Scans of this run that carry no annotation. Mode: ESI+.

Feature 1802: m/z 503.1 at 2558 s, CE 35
mass <- c(221.0, 265.1, 281.1, 298.7, 341.1, 389.0, 408.9, 415.2, 443.1, 459.2, 467.0, 483.0, 484.5, 485.2)
rel <- c(11, 6, 100, 9, 14, 6, 6, 32, 5, 4, 5, 6, 25, 19)

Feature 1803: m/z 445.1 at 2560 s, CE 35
mass <- c(341.1, 351.1, 369.1, 385.3, 386.1, 400.9, 403.9, 409.1, 416.4, 425.0, 426.4, 427.1, 428.5, 429.1)
rel <- c(24, 8, 4, 4, 6, 6, 6, 10, 5, 6, 22, 40, 38, 100)

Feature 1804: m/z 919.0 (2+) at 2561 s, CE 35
mass <- c(772.9, 840.0, 897.4, 898.2, 899.8, 901.1, 901.9, 903.7, 906.6, 1037.5, 1059.5, 1060.7, 1259.8, 1346.9)
rel <- c(23, 28, 56, 25, 22, 28, 22, 27, 21, 33, 100, 58, 20, 54)

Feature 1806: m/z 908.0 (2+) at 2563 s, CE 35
mass <- c(560.2, 629.2, 647.4, 673.3, 699.6, 742.3, 760.5, 778.6, 890.2, 1037.6, 1098.7, 1150.7, 1237.8, 1324.8)
rel <- c(4, 5, 5, 4, 7, 12, 22, 9, 4, 100, 3, 7, 8, 14)

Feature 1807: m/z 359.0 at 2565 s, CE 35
mass <- c(268.1, 269.0, 270.0, 271.1, 288.1, 315.1, 318.1, 323.3, 327.0, 340.4, 341.1, 342.1, 343.1, 359.1)
rel <- c(7, 15, 17, 6, 8, 4, 4, 4, 9, 19, 100, 5, 4, 5)

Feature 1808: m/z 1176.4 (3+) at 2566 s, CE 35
mass <- c(650.1, 934.1, 1048.7, 1122.7, 1145.7, 1155.6, 1157.5, 1158.8, 1274.1, 1355.2, 1436.1, 1436.8, 1521.5, 1605.2)
rel <- c(20, 27, 16, 23, 28, 26, 19, 70, 27, 29, 100, 19, 15, 16)

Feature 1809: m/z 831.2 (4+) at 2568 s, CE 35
mass <- c(380.0, 605.7, 758.6, 773.3, 814.4, 815.4, 816.4, 818.8, 819.4, 932.7, 1001.9, 1002.9, 1058.4, 1069.2)
rel <- c(25, 26, 53, 52, 55, 21, 25, 100, 37, 28, 70, 27, 42, 22)

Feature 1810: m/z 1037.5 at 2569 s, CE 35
mass <- c(571.5, 614.3, 664.6, 699.4, 711.6, 716.4, 810.7, 874.4, 891.6, 909.7, 924.4, 1018.8, 1019.7, 1020.6)
rel <- c(49, 22, 20, 37, 20, 22, 42, 30, 52, 25, 27, 35, 54, 100)

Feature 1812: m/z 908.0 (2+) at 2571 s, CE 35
mass <- c(629.2, 647.3, 673.3, 699.5, 742.4, 760.4, 761.5, 778.4, 1037.7, 1038.8, 1150.8, 1237.8, 1324.7, 1325.8)
rel <- c(5, 6, 5, 8, 13, 28, 4, 13, 100, 39, 9, 6, 12, 5)

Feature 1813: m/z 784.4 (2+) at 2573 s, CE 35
mass <- c(554.4, 691.6, 717.5, 720.4, 738.5, 765.6, 766.6, 830.6, 851.6, 977.5, 1014.7, 1064.5, 1121.7, 1306.7)
rel <- c(39, 22, 69, 26, 22, 49, 53, 44, 41, 25, 33, 24, 100, 34)

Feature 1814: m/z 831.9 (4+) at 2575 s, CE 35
mass <- c(758.6, 773.4, 780.4, 813.8, 817.7, 818.8, 881.8, 944.4, 1001.6, 1002.3, 1009.5, 1058.2, 1058.9, 1284.0)
rel <- c(33, 53, 31, 58, 37, 100, 25, 34, 95, 53, 32, 41, 33, 49)

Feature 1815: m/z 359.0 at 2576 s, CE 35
mass <- c(245.1, 268.0, 269.2, 270.1, 271.1, 287.1, 288.0, 317.9, 327.1, 331.2, 341.0, 342.1, 343.2, 358.7)
rel <- c(3, 5, 15, 23, 9, 3, 3, 4, 7, 3, 100, 5, 4, 5)

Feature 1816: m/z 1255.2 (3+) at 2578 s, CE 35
mass <- c(749.6, 1008.6, 1089.7, 1108.0, 1109.2, 1179.4, 1190.4, 1193.5, 1209.0, 1223.5, 1228.3, 1236.6, 1237.6, 1615.8)
rel <- c(26, 30, 35, 88, 22, 26, 17, 24, 18, 21, 36, 100, 19, 43)

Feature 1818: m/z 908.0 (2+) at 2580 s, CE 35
mass <- c(560.1, 629.4, 673.3, 699.5, 742.4, 760.4, 761.4, 778.4, 1037.7, 1038.7, 1150.8, 1237.8, 1324.9, 1325.9)
rel <- c(7, 5, 7, 8, 14, 30, 6, 14, 100, 38, 8, 5, 11, 5)

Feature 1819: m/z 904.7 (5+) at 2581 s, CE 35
mass <- c(783.1, 791.2, 850.0, 854.0, 858.6, 875.5, 882.1, 886.5, 890.1, 1033.5, 1037.6, 1066.1, 1094.4, 1110.7)
rel <- c(8, 9, 8, 11, 16, 17, 13, 23, 8, 17, 21, 16, 100, 10)

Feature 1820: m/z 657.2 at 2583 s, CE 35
mass <- c(204.1, 274.2, 292.1, 366.2, 383.9, 543.4, 593.5, 598.0, 613.4, 623.3, 638.5, 639.2, 640.5, 656.9)
rel <- c(37, 9, 10, 100, 6, 7, 7, 12, 11, 6, 16, 51, 6, 9)

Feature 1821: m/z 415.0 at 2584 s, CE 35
mass <- c(327.0, 344.4, 345.0, 396.1, 397.1, 399.1, 414.8)
rel <- c(100, 8, 6, 5, 11, 5, 2)

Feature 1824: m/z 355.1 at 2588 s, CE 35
mass <- c(267.0, 284.9, 337.1, 339.1)
rel <- c(100, 19, 4, 4)

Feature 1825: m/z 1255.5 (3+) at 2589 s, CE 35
mass <- c(363.4, 919.3, 1008.6, 1089.9, 1090.8, 1107.5, 1167.9, 1225.4, 1236.6, 1237.4, 1238.1, 1356.8, 1512.3, 1536.5)
rel <- c(47, 34, 53, 70, 46, 53, 41, 72, 100, 42, 54, 57, 38, 59)

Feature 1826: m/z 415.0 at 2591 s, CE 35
mass <- c(327.0, 344.9, 396.2, 397.0, 399.1)
rel <- c(100, 13, 3, 11, 5)

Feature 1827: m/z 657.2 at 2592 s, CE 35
mass <- c(204.1, 274.2, 292.0, 366.2, 520.9, 563.0, 597.9, 611.2, 613.1, 620.9, 638.4, 639.1, 640.2, 656.9)
rel <- c(45, 18, 17, 100, 13, 11, 13, 9, 8, 10, 26, 70, 12, 9)

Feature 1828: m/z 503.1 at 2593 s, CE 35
mass <- c(221.1, 265.0, 281.1, 298.8, 341.1, 389.1, 409.2, 415.2, 443.9, 458.6, 467.0, 484.3, 485.2, 486.4)
rel <- c(9, 5, 100, 11, 11, 3, 5, 39, 5, 4, 4, 12, 24, 3)

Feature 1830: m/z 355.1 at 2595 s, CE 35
mass <- c(267.0, 285.0, 337.2, 339.2)
rel <- c(100, 19, 3, 4)

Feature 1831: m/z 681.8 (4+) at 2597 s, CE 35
mass <- c(488.3, 559.4, 624.9, 664.0, 664.7, 746.7, 784.6, 835.6, 880.2, 889.3, 936.6, 937.3, 945.9, 1019.4)
rel <- c(24, 38, 13, 16, 15, 14, 14, 21, 35, 44, 40, 29, 100, 24)

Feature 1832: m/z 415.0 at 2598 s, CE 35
mass <- c(326.4, 327.0, 344.9, 396.3, 397.1, 399.1, 414.9)
rel <- c(12, 100, 13, 4, 9, 4, 2)

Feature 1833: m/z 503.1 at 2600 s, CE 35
mass <- c(221.0, 280.5, 281.1, 298.0, 298.9, 341.1, 409.1, 415.1, 458.8, 467.1, 483.1, 484.4, 485.2, 486.1)
rel <- c(10, 9, 100, 6, 9, 13, 4, 28, 4, 6, 5, 14, 27, 4)

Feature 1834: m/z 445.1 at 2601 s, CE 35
mass <- c(309.1, 341.1, 351.0, 359.1, 386.0, 399.2, 402.3, 409.0, 416.3, 425.1, 426.5, 427.2, 428.4, 429.1)
rel <- c(6, 24, 14, 6, 7, 9, 7, 9, 7, 7, 28, 50, 30, 100)

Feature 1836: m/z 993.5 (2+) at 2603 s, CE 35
mass <- c(700.3, 753.5, 771.4, 789.4, 900.5, 918.5, 936.5, 1050.1, 1050.7, 1051.8, 1197.7, 1198.8, 1268.7, 1269.8)
rel <- c(9, 13, 28, 13, 15, 28, 17, 10, 100, 20, 88, 19, 64, 18)

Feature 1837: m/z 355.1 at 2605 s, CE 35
mass <- c(267.1, 268.9, 284.3, 285.0, 337.0, 339.2)
rel <- c(100, 2, 2, 17, 4, 5)

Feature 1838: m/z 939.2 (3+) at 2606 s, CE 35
mass <- c(584.8, 669.3, 765.5, 824.9, 917.2, 920.7, 921.6, 1074.5, 1168.8, 1236.9, 1237.8, 1352.7, 1451.8, 1580.3)
rel <- c(50, 57, 43, 39, 100, 46, 89, 46, 61, 98, 57, 43, 44, 43)

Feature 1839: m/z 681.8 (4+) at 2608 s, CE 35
mass <- c(559.4, 567.2, 568.0, 623.0, 663.2, 664.2, 723.0, 740.9, 832.3, 889.6, 936.7, 945.7, 946.5, 1217.8)
rel <- c(38, 22, 22, 26, 71, 99, 33, 21, 30, 31, 57, 100, 41, 41)

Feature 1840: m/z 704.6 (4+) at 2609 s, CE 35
mass <- c(526.3, 584.9, 641.5, 676.9, 686.4, 687.1, 732.7, 768.3, 824.8, 857.7, 874.3, 891.1, 909.8, 960.3)
rel <- c(25, 45, 29, 35, 21, 37, 64, 100, 70, 26, 38, 21, 17, 17)

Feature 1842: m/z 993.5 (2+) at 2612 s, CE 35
mass <- c(682.4, 771.4, 789.4, 900.6, 918.4, 936.7, 975.4, 1050.1, 1050.7, 1051.8, 1197.7, 1198.7, 1268.8, 1269.9)
rel <- c(13, 18, 13, 16, 23, 12, 12, 12, 92, 22, 100, 22, 73, 12)

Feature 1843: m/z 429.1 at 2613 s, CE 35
mass <- c(319.0, 341.1, 358.6, 410.3, 411.3)
rel <- c(5, 100, 11, 2, 7)

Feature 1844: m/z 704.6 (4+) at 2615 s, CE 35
mass <- c(526.5, 535.4, 584.9, 640.5, 641.7, 668.1, 676.9, 686.3, 687.1, 732.8, 768.1, 824.6, 874.1, 890.7)
rel <- c(25, 33, 30, 30, 59, 30, 58, 51, 51, 93, 100, 61, 63, 45)

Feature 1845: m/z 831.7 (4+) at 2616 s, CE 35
mass <- c(380.1, 758.6, 773.0, 800.6, 813.9, 814.9, 816.9, 818.0, 818.9, 1001.9, 1003.8, 1058.6, 1069.7, 1284.6)
rel <- c(23, 45, 50, 25, 89, 27, 25, 24, 85, 100, 22, 46, 27, 32)

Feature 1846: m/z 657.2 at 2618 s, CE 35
mass <- c(204.2, 274.1, 292.0, 366.0, 543.2, 598.0, 607.9, 610.7, 618.9, 621.2, 637.2, 638.8, 639.7, 647.6)
rel <- c(29, 33, 12, 89, 27, 14, 14, 23, 11, 49, 13, 100, 42, 12)

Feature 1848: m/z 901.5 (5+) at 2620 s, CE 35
mass <- c(854.1, 858.5, 875.4, 882.2, 961.6, 1001.0, 1033.8, 1061.9, 1062.5, 1090.4, 1110.4, 1111.1, 1138.2, 1144.7)
rel <- c(12, 23, 10, 37, 22, 12, 24, 25, 11, 100, 10, 10, 17, 16)

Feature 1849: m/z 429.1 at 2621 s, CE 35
mass <- c(318.9, 341.1, 357.6, 358.6, 410.3, 411.0)
rel <- c(5, 100, 3, 12, 3, 6)

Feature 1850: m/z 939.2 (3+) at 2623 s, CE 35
mass <- c(669.6, 765.3, 893.4, 898.5, 916.8, 921.3, 1074.9, 1091.2, 1168.6, 1236.8, 1237.9, 1335.9, 1352.8, 1451.9)
rel <- c(63, 56, 60, 52, 67, 76, 67, 71, 80, 100, 87, 50, 55, 55)

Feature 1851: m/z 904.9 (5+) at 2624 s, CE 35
mass <- c(854.1, 858.6, 882.2, 882.9, 886.6, 889.6, 973.1, 975.7, 1062.1, 1090.4, 1091.0, 1094.5, 1110.9, 1144.4)
rel <- c(48, 80, 53, 53, 73, 54, 44, 38, 42, 100, 39, 57, 44, 54)

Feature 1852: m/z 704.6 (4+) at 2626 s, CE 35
mass <- c(584.9, 619.2, 640.5, 641.4, 677.1, 683.2, 686.2, 687.0, 732.8, 768.1, 824.7, 857.5, 874.2, 960.4)
rel <- c(38, 26, 36, 43, 44, 31, 74, 37, 98, 100, 71, 28, 77, 29)

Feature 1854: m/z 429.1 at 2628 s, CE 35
mass <- c(209.0, 319.0, 341.0, 358.1, 358.7, 410.4, 411.1)
rel <- c(2, 6, 100, 5, 8, 2, 6)

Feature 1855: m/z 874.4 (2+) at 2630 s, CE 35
mass <- c(586.4, 768.0, 793.0, 801.9, 804.3, 810.9, 829.4, 847.5, 855.6, 856.6, 1000.6, 1018.5, 1348.8, 1620.3)
rel <- c(30, 21, 27, 42, 23, 52, 29, 21, 78, 100, 25, 39, 36, 23)

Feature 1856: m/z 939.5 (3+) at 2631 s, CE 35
mass <- c(765.6, 916.4, 917.5, 921.0, 1006.4, 1074.9, 1091.6, 1168.6, 1236.9, 1237.8, 1352.9, 1354.0, 1451.9, 1453.0)
rel <- c(77, 55, 91, 73, 57, 61, 53, 82, 80, 100, 65, 52, 64, 71)

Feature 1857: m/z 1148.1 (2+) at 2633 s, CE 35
mass <- c(1034.2, 1083.2, 1099.0, 1102.4, 1107.6, 1108.4, 1116.2, 1116.8, 1117.7, 1126.5, 1130.1, 1131.0, 1131.9, 1134.6)
rel <- c(7, 7, 6, 8, 40, 17, 76, 100, 6, 9, 9, 13, 6, 6)

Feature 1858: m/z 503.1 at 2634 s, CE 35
mass <- c(221.1, 265.1, 281.1, 298.7, 341.1, 388.8, 415.2, 444.3, 458.9, 461.4, 462.1, 483.0, 484.1, 485.0)
rel <- c(7, 5, 100, 9, 14, 3, 36, 3, 3, 3, 2, 4, 8, 22)

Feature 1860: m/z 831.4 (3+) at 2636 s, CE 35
mass <- c(516.3, 567.4, 644.5, 701.3, 890.0, 890.7, 963.8, 999.3, 1055.8, 1056.4, 1112.2, 1112.8, 1162.2, 1205.7)
rel <- c(9, 10, 10, 10, 19, 9, 72, 100, 57, 16, 28, 22, 9, 8)

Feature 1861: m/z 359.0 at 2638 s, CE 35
mass <- c(268.1, 269.0, 270.1, 271.1, 287.0, 315.2, 316.9, 327.0, 331.3, 339.1, 341.0, 342.1, 343.0, 358.9)
rel <- c(5, 12, 16, 6, 4, 3, 4, 7, 2, 3, 100, 3, 3, 7)

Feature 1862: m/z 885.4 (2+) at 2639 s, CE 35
mass <- c(369.3, 423.1, 440.3, 571.4, 650.3, 674.6, 684.5, 772.7, 783.6, 866.7, 987.4, 1029.7, 1086.4, 1100.7)
rel <- c(20, 23, 34, 59, 45, 31, 90, 100, 95, 23, 33, 45, 29, 38)

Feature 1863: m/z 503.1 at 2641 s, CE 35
mass <- c(221.1, 265.1, 281.1, 298.7, 341.1, 409.1, 415.0, 444.1, 459.1, 466.9, 482.8, 484.4, 485.1, 503.0)
rel <- c(10, 4, 100, 10, 11, 5, 30, 6, 5, 5, 7, 16, 27, 4)

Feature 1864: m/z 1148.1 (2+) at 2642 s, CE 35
mass <- c(931.3, 1088.7, 1107.2, 1116.5, 1127.1, 1127.8, 1129.5, 1130.7, 1131.6, 1232.1, 1248.1, 1330.8, 1414.4, 1446.4)
rel <- c(13, 13, 29, 70, 95, 17, 37, 71, 100, 17, 15, 13, 17, 24)

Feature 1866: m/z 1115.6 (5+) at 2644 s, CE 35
mass <- c(964.3, 1056.3, 1099.8, 1103.0, 1103.7, 1175.3, 1184.0, 1200.3, 1213.2, 1229.2, 1257.5, 1335.1, 1343.5, 1446.1)
rel <- c(32, 40, 100, 74, 64, 27, 26, 40, 35, 50, 33, 21, 21, 25)

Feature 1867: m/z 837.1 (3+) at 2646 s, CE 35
mass <- c(760.8, 799.1, 934.7, 935.3, 990.0, 998.6, 999.4, 1054.9, 1063.2, 1063.8, 1098.7, 1099.4, 1124.9, 1149.5)
rel <- c(82, 27, 40, 29, 22, 38, 43, 22, 80, 100, 60, 73, 22, 51)

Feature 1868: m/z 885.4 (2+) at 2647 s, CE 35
mass <- c(440.3, 510.3, 571.4, 650.5, 674.6, 684.4, 772.8, 783.6, 866.7, 867.6, 987.5, 1029.8, 1086.5, 1260.9)
rel <- c(40, 26, 47, 23, 30, 100, 87, 91, 33, 26, 33, 64, 38, 22)

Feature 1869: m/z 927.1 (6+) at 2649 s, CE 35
mass <- c(758.5, 882.3, 896.9, 903.8, 905.8, 908.8, 909.7, 957.4, 1129.5, 1132.5, 1138.4, 1157.7, 1196.3, 1201.0)
rel <- c(20, 18, 24, 13, 100, 16, 14, 15, 13, 12, 13, 19, 15, 16)

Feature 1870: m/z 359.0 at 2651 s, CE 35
mass <- c(268.2, 269.1, 270.0, 271.1, 287.0, 288.0, 313.2, 324.2, 327.1, 330.3, 340.5, 341.1, 342.2, 359.1)
rel <- c(8, 13, 22, 8, 3, 4, 3, 3, 8, 4, 17, 100, 6, 3)

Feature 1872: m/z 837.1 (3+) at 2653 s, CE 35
mass <- c(760.7, 799.2, 934.7, 935.4, 990.1, 998.7, 999.3, 1063.2, 1063.8, 1098.7, 1099.3, 1125.0, 1149.2, 1149.9)
rel <- c(80, 30, 37, 35, 29, 45, 42, 94, 100, 63, 79, 26, 23, 33)

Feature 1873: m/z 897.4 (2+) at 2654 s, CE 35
mass <- c(636.3, 669.5, 796.0, 797.8, 798.7, 831.4, 868.8, 869.7, 878.7, 879.5, 1032.6, 1049.6, 1158.5, 1519.7)
rel <- c(21, 38, 20, 26, 100, 48, 22, 30, 35, 43, 16, 16, 19, 32)

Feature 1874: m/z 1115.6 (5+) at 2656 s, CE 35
mass <- c(964.5, 1045.7, 1056.4, 1099.3, 1100.1, 1102.8, 1103.5, 1159.4, 1200.3, 1229.1, 1257.5, 1270.1, 1285.9, 1343.6)
rel <- c(30, 15, 22, 38, 62, 17, 100, 16, 27, 41, 20, 15, 28, 25)

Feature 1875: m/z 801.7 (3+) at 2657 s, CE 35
mass <- c(322.3, 469.4, 547.9, 597.4, 604.5, 724.1, 733.0, 790.3, 904.0, 939.6, 968.3, 1042.0, 1106.5, 1115.5)
rel <- c(7, 21, 10, 11, 7, 18, 6, 9, 17, 13, 40, 24, 11, 100)

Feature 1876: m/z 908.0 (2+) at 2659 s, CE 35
mass <- c(560.2, 647.4, 699.5, 742.4, 760.4, 761.4, 778.5, 889.8, 890.5, 1037.7, 1038.8, 1150.8, 1324.8, 1325.9)
rel <- c(6, 7, 8, 13, 31, 6, 11, 7, 7, 100, 39, 7, 13, 7)

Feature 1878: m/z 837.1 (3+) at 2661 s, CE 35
mass <- c(262.3, 760.8, 797.1, 934.9, 990.5, 998.6, 999.3, 1054.8, 1063.4, 1064.3, 1067.3, 1099.1, 1125.0, 1149.6)
rel <- c(13, 55, 13, 45, 22, 28, 28, 13, 100, 13, 13, 76, 14, 31)

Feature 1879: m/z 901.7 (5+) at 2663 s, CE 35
mass <- c(854.4, 858.1, 858.7, 875.2, 882.4, 883.3, 884.4, 889.4, 961.6, 1033.8, 1062.3, 1090.4, 1138.3, 1144.5)
rel <- c(19, 11, 26, 12, 12, 24, 14, 13, 23, 13, 28, 100, 19, 21)

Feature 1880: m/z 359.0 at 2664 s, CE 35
mass <- c(245.2, 268.0, 269.1, 270.0, 271.1, 287.0, 289.0, 313.0, 315.1, 327.2, 339.7, 341.0, 342.2, 359.0)
rel <- c(3, 6, 17, 19, 7, 3, 2, 4, 4, 10, 4, 100, 7, 4)

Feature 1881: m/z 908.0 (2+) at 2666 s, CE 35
mass <- c(647.2, 673.2, 699.6, 742.4, 760.5, 761.5, 778.5, 890.1, 890.8, 1037.6, 1038.7, 1150.8, 1324.9, 1325.8)
rel <- c(7, 7, 6, 11, 29, 6, 13, 5, 9, 100, 41, 7, 14, 6)

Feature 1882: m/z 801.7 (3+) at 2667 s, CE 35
mass <- c(469.3, 687.9, 724.0, 733.2, 770.8, 783.3, 784.1, 785.1, 904.2, 939.7, 968.0, 968.7, 1115.1, 1115.7)
rel <- c(49, 28, 36, 33, 37, 93, 48, 29, 47, 40, 70, 40, 100, 87)

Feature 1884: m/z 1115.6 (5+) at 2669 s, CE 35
mass <- c(959.1, 1056.3, 1094.7, 1099.1, 1100.0, 1103.5, 1184.5, 1200.5, 1213.2, 1228.8, 1286.0, 1329.9, 1343.7, 1445.6)
rel <- c(23, 18, 15, 18, 58, 100, 15, 26, 24, 18, 18, 16, 24, 19)

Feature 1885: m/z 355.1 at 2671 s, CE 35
mass <- c(267.0, 285.0, 337.1, 339.1)
rel <- c(100, 19, 3, 5)

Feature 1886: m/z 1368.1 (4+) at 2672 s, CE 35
mass <- c(426.4, 857.7, 858.7, 1208.0, 1321.5, 1347.6, 1349.8, 1350.7, 1430.1, 1531.6, 1614.4, 1621.6, 1777.0, 1957.6)
rel <- c(24, 34, 26, 25, 26, 28, 100, 72, 65, 49, 35, 27, 30, 41)

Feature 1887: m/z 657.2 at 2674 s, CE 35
mass <- c(204.2, 274.1, 292.2, 366.1, 521.2, 524.8, 542.8, 561.1, 600.5, 611.1, 620.9, 637.2, 638.4, 639.2)
rel <- c(47, 20, 17, 93, 14, 15, 24, 17, 13, 23, 40, 19, 54, 100)

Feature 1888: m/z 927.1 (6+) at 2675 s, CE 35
mass <- c(758.7, 780.5, 863.2, 894.1, 900.2, 903.9, 905.7, 908.7, 909.8, 957.3, 1129.3, 1138.9, 1196.7, 1201.2)
rel <- c(35, 24, 29, 23, 26, 85, 100, 55, 53, 28, 23, 34, 37, 52)

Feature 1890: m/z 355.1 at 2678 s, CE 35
mass <- c(267.0, 285.0, 337.1, 339.1)
rel <- c(100, 16, 4, 5)

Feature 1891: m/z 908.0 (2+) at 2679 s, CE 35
mass <- c(673.3, 699.4, 742.3, 743.6, 760.4, 761.4, 778.6, 890.2, 891.2, 1037.6, 1038.7, 1150.8, 1324.8, 1325.7)
rel <- c(7, 6, 13, 6, 29, 7, 11, 13, 7, 100, 42, 5, 13, 5)

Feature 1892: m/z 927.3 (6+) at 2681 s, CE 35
mass <- c(758.5, 780.0, 854.3, 858.8, 900.3, 903.9, 968.4, 1129.5, 1138.3, 1144.5, 1157.9, 1179.7, 1196.8, 1201.5)
rel <- c(47, 44, 51, 57, 47, 66, 42, 41, 71, 66, 43, 45, 62, 100)

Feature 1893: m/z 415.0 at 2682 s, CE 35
mass <- c(300.9, 327.0, 344.1, 344.8, 395.1, 396.5, 397.1, 399.1)
rel <- c(3, 100, 3, 14, 2, 6, 8, 5)

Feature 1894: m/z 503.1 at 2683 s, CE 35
mass <- c(221.1, 265.1, 281.1, 298.4, 299.1, 341.1, 409.2, 415.2, 444.0, 457.7, 467.2, 483.3, 484.2, 485.1)
rel <- c(8, 6, 100, 5, 4, 11, 5, 26, 4, 3, 4, 4, 9, 16)

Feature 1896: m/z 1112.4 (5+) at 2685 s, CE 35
mass <- c(932.7, 951.4, 958.9, 1053.3, 1171.4, 1196.2, 1201.7, 1225.1, 1253.2, 1258.5, 1281.9, 1343.5, 1344.4, 1437.7)
rel <- c(27, 23, 38, 48, 34, 54, 40, 100, 40, 23, 53, 29, 23, 47)

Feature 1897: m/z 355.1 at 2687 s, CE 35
mass <- c(267.0, 269.1, 284.9, 337.1, 339.1)
rel <- c(100, 3, 19, 4, 6)

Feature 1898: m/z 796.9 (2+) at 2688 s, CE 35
mass <- c(569.4, 682.4, 729.4, 740.4, 741.1, 751.6, 752.6, 779.2, 783.1, 783.7, 824.5, 842.4, 864.6, 911.6)
rel <- c(12, 21, 30, 25, 13, 100, 24, 20, 31, 12, 16, 61, 32, 31)

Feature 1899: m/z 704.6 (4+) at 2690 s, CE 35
mass <- c(535.5, 575.9, 585.1, 590.1, 641.4, 668.1, 677.0, 685.0, 686.1, 687.2, 732.6, 768.1, 824.6, 874.1)
rel <- c(42, 21, 22, 18, 31, 60, 41, 20, 81, 59, 100, 82, 52, 39)

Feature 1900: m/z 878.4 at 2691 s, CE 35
mass <- c(761.6, 763.5, 765.5, 779.4, 833.1, 833.7, 843.6, 850.0, 850.6, 856.9, 860.1, 860.8, 861.6, 863.6)
rel <- c(17, 19, 65, 14, 18, 23, 18, 17, 68, 16, 42, 95, 100, 16)

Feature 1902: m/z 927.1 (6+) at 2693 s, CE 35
mass <- c(854.3, 858.5, 882.1, 900.5, 904.1, 911.0, 968.4, 996.8, 1129.8, 1144.3, 1157.8, 1182.1, 1196.9, 1201.5)
rel <- c(22, 32, 31, 43, 100, 36, 27, 21, 38, 25, 23, 27, 21, 35)

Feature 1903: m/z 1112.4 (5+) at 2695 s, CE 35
mass <- c(951.5, 959.0, 1045.8, 1053.2, 1065.5, 1171.5, 1196.2, 1201.8, 1224.7, 1225.3, 1253.3, 1281.8, 1343.7, 1438.1)
rel <- c(43, 93, 40, 100, 36, 73, 74, 49, 86, 68, 66, 62, 50, 62)

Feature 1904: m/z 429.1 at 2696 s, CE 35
mass <- c(319.0, 341.0, 358.7, 410.5, 411.2)
rel <- c(6, 100, 12, 3, 4)

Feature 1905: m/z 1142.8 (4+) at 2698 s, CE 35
mass <- c(758.6, 839.1, 932.4, 951.2, 958.8, 1106.6, 1115.9, 1124.5, 1128.5, 1202.1, 1213.0, 1334.5, 1437.5, 1438.4)
rel <- c(30, 32, 24, 26, 30, 27, 45, 32, 24, 28, 27, 27, 100, 29)

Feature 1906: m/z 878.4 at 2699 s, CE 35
mass <- c(551.4, 664.3, 761.6, 763.5, 765.5, 779.4, 843.6, 850.0, 850.7, 857.3, 859.8, 860.6, 861.6, 865.5)
rel <- c(14, 11, 10, 14, 41, 11, 18, 29, 40, 11, 45, 86, 100, 10)

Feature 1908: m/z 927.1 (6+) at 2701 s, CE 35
mass <- c(758.5, 858.6, 882.3, 900.3, 904.1, 911.2, 968.4, 972.9, 1110.6, 1129.5, 1138.6, 1144.3, 1157.8, 1201.3)
rel <- c(36, 57, 31, 60, 64, 28, 37, 33, 27, 33, 37, 37, 48, 100)

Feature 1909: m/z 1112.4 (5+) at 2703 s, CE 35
mass <- c(932.6, 959.1, 1045.7, 1053.6, 1171.6, 1196.3, 1201.6, 1221.1, 1224.6, 1225.4, 1253.4, 1282.3, 1343.6, 1437.8)
rel <- c(36, 61, 35, 54, 64, 37, 44, 48, 45, 100, 69, 39, 44, 48)

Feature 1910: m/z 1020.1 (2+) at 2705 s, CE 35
mass <- c(489.4, 602.5, 701.6, 830.6, 943.8, 995.6, 1002.0, 1002.9, 1044.8, 1209.7, 1356.1, 1357.1, 1469.9, 1550.9)
rel <- c(52, 38, 41, 43, 41, 52, 96, 59, 77, 36, 100, 44, 44, 42)

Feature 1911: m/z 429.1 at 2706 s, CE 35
mass <- c(319.0, 341.0, 357.6, 358.6, 410.3, 411.1)
rel <- c(6, 100, 2, 13, 4, 6)

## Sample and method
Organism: Homo sapiens
MS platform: Thermo LTQ XL
Preparation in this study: Sweat pooled, frozen, lyophilized; SDS-PAGE in 2 gels (175 ug peptides or 2 ug protein), slices excised, in-gel digested, reversed-phase nanoLC-MS/MS (Easy-Spray PepMap) on LTQ XL.
This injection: method: gel loaded with 2ug_Protein; fraction: gel slice K; treatment: exercise on treadmill; material: sweat
Project: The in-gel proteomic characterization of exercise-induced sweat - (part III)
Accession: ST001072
